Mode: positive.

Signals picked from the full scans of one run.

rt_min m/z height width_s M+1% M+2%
1.76 175.001 3.7e3 5 - -
1.77 134.118 2.1e4 9 7 -
1.77 334.026 2.9e3 3 - -
1.77 293.072 7.2e3 4 - -
1.78 220.999 1.1e4 3 - -
1.78 337.046 4.8e3 3 17 -
1.78 272.936 4.7e3 3 - -
1.78 502.165 3.3e3 3 21 -
1.78 292.051 4.8e3 3 - -
1.79 253.118 6.0e3 3 18 -
1.79 258.133 4.5e3 3 - -
1.79 263.928 2.9e3 6 - -
1.80 920.271 4.8e3 3 71 -
1.80 120.080 3.7e3 3 - -
1.80 453.121 3.8e3 4 22 -
1.80 431.143 3.2e3 3 27 -
1.80 236.989 3.1e3 5 - -
1.81 255.000 4.2e3 4 - -
1.82 282.907 2.9e3 4 - -
1.82 231.910 4.2e3 3 - -
1.82 139.987 3.6e3 9 - -
1.83 297.108 1.2e4 3 - -
1.83 246.206 4.1e3 3 - -
1.83 275.987 3.0e3 5 - -
1.83 271.916 2.9e3 3 - -
1.84 185.023 1.4e4 51 - -
1.84 279.096 6.8e3 4 - -
1.84 291.070 6.6e3 4 - -
1.84 202.014 6.2e3 23 - -
1.84 239.966 5.0e3 2 - -
1.85 236.073 1.2e4 4 - -
1.85 603.260 4.4e3 3 31 -
1.85 321.108 4.3e3 2 32 -
1.85 348.174 3.5e3 3 - -
1.85 126.989 3.5e3 21 - -
1.85 258.979 2.9e3 22 - -
1.85 290.944 1.2e4 4 - -
1.85 272.933 4.9e3 5 - -
1.85 291.964 3.3e3 5 - -
1.86 185.559 3.2e3 4 - -
1.86 345.221 6.5e3 2 - -
1.86 239.969 5.6e3 4 - -
1.86 290.170 4.4e3 2 - -
1.87 167.012 1.0e4 22 - -
1.87 272.936 4.5e3 3 - -
1.87 397.014 2.9e3 2 - -
1.87 346.033 1.2e4 2 22 -
1.87 136.062 1.0e4 3 - -
1.87 355.038 9.8e3 2 - -
1.87 327.061 9.5e3 2 26 -
1.87 542.067 9.2e3 2 17 -
1.87 320.657 8.8e3 2 36 -
1.87 653.111 8.1e3 2 20 -
1.87 630.083 7.9e3 2 22 -
1.87 112.050 7.0e3 2 - -
1.87 268.103 4.4e3 3 - -
1.87 668.029 4.2e3 3 - -
1.87 247.167 4.2e3 5 - -
1.87 388.007 3.8e3 2 - -
1.87 318.166 3.5e3 5 - -
1.87 338.048 3.3e3 2 34 -
1.87 278.071 3.0e3 2 - -
1.88 124.086 3.5e3 6 - -
1.88 236.992 3.4e3 3 - -
1.88 153.041 1.3e4 2 - -
1.88 550.119 4.3e3 2 - -
1.88 354.028 4.1e3 3 - -
1.88 406.699 3.7e3 2 - -
1.88 298.037 3.7e3 2 - -
1.88 252.110 3.1e3 5 - -
1.89 310.176 1.1e4 6 18 -
1.89 307.063 7.7e3 2 - -
1.89 992.294 3.3e3 4 71 -
1.89 669.108 2.9e3 2 - -
1.89 267.133 7.1e3 3 - -
1.89 479.579 3.9e3 2 38 -
1.90 333.175 2.8e3 3 - -
1.90 263.071 1.4e4 3 12 -
1.90 294.144 6.8e3 2 17 -
1.90 233.552 6.0e3 3 - -
1.90 272.021 5.2e3 4 - -
1.90 107.048 4.0e3 3 - -
1.91 267.029 2.1e4 3 - -
1.91 119.073 2.0e4 2 - -
1.91 131.049 1.6e4 2 - -
1.91 204.035 1.5e4 3 9 -
1.91 534.193 1.3e4 2 27 -
1.91 302.000 1.3e4 3 11 7
1.91 93.070 1.2e4 2 9 -
1.91 453.064 1.1e4 2 23 -
1.91 188.068 1.1e4 2 - -
1.91 77.039 1.1e4 3 6 -
1.91 391.094 1.1e4 3 - -
1.91 120.879 1.1e4 2 - -
1.91 388.085 9.0e3 2 - -
1.91 245.061 7.6e3 3 - -
1.91 117.057 6.7e3 2 - -
1.91 467.079 5.6e3 2 22 -
1.91 564.151 4.7e3 2 66 -
1.91 556.164 4.7e3 2 39 -
1.91 385.083 4.4e3 2 - -
1.91 210.050 4.3e3 3 - -
1.91 266.013 4.1e3 2 - -
1.91 518.213 4.1e3 2 44 -
1.91 470.624 3.9e3 2 - -
1.91 328.550 3.7e3 2 - -
1.91 380.098 3.7e3 2 56 -
1.91 174.014 3.4e3 2 - -
1.91 377.049 3.4e3 4 29 -
1.91 399.141 3.3e3 2 35 -
1.91 375.224 3.2e3 2 - -
1.91 393.030 3.1e3 4 - -
1.91 462.634 2.8e3 2 38 -
1.91 333.991 1.7e4 3 - -
1.91 251.045 8.7e3 3 - -
1.91 352.001 5.4e3 4 - -
1.91 222.043 3.7e3 3 - -
1.91 572.636 3.4e3 2 22 -
1.91 759.198 3.3e3 2 42 -
1.91 336.024 3.2e3 2 - -
1.91 353.135 3.0e3 2 - -
1.92 281.113 9.5e3 3 - -
1.92 629.136 5.8e3 3 19 -
1.92 667.084 3.8e3 2 - -
1.92 439.597 3.1e3 2 - -
1.93 283.651 5.4e3 3 - -
1.93 346.200 2.9e3 2 - -
1.93 462.102 2.9e3 2 - -
1.94 367.150 1.6e4 2 19 -
1.94 617.201 1.5e4 2 25 -
1.94 236.073 7.3e3 7 - -
1.94 345.213 3.8e3 3 - -
1.94 306.049 3.7e3 3 31 -
1.94 375.187 5.3e3 2 31 -
1.94 440.090 3.5e3 3 42 -
1.95 236.070 7.1e3 3 - -
1.95 139.986 3.9e3 8 - -
1.96 480.257 1.3e4 2 21 -
1.96 401.213 4.7e3 2 - -
1.96 576.241 3.4e3 2 29 -
1.96 587.266 3.1e3 2 - -
1.96 240.102 1.3e4 2 17 -
1.96 258.130 3.6e3 2 - -
1.96 204.045 3.4e3 22 - -
1.97 136.062 1.2e4 3 - -
1.97 263.593 9.3e3 3 - -
1.97 423.057 7.8e3 3 30 -
1.97 404.080 5.4e3 3 35 -
1.97 264.121 3.1e3 4 - -
1.98 262.163 5.2e3 2 - -
1.98 305.086 2.2e4 2 11 -
1.98 376.170 5.3e3 4 18 -
1.98 272.933 5.2e3 2 - -
1.98 344.042 4.7e3 2 - -
1.98 292.118 4.7e3 6 - -
1.98 350.119 4.4e3 3 - -
1.98 256.177 3.3e3 2 - -
1.99 327.048 2.0e4 1 - -
1.99 170.545 7.0e3 2 24 -
1.99 249.104 6.4e3 2 - -
1.99 161.541 5.1e3 3 - -
1.99 258.133 3.9e3 2 - -
1.99 224.033 3.2e3 2 - -
1.99 328.693 3.2e3 1 - -
1.99 509.218 2.9e3 2 59 -
2.00 288.193 4.1e3 2 - -
2.01 279.092 7.4e3 37 - -
2.02 198.940 1.6e4 1 - -
2.02 318.880 1.4e4 2 - -
2.02 231.910 9.3e3 2 - -
2.02 350.834 9.2e3 2 - -
2.02 77.039 9.1e3 2 - -
2.02 88.023 7.4e3 3 - -
2.02 368.848 6.6e3 1 - -
2.02 428.002 4.6e3 1 - -
2.02 458.857 4.0e3 2 - -
2.02 250.940 3.6e3 1 - -
2.02 86.097 3.3e3 1 - -
2.02 368.146 3.5e3 3 - -
2.02 182.985 3.3e3 80 - -
2.03 219.135 3.9e3 2 - -
2.04 427.225 1.4e4 3 47 -
2.04 326.145 5.8e3 2 - -
2.04 315.677 4.8e3 2 - -
2.04 398.212 3.3e3 2 52 -
2.04 403.233 3.2e3 3 - -
2.04 389.239 3.2e3 2 - -
2.05 258.130 4.2e3 8 - -
2.05 316.176 4.2e3 2 45 -
2.05 265.813 3.1e3 3 - -
2.05 255.598 6.7e3 2 20 -
2.05 201.123 6.2e3 3 12 -
2.06 247.128 2.0e4 2 - -
2.06 185.022 1.5e4 66 - -
2.06 280.119 8.2e3 2 - -
2.06 137.046 7.5e3 2 - -
2.06 250.080 2.9e3 7 - -
2.06 186.032 2.9e3 5 - -
2.06 273.061 1.0e4 2 - -
2.07 276.181 6.4e3 2 - -
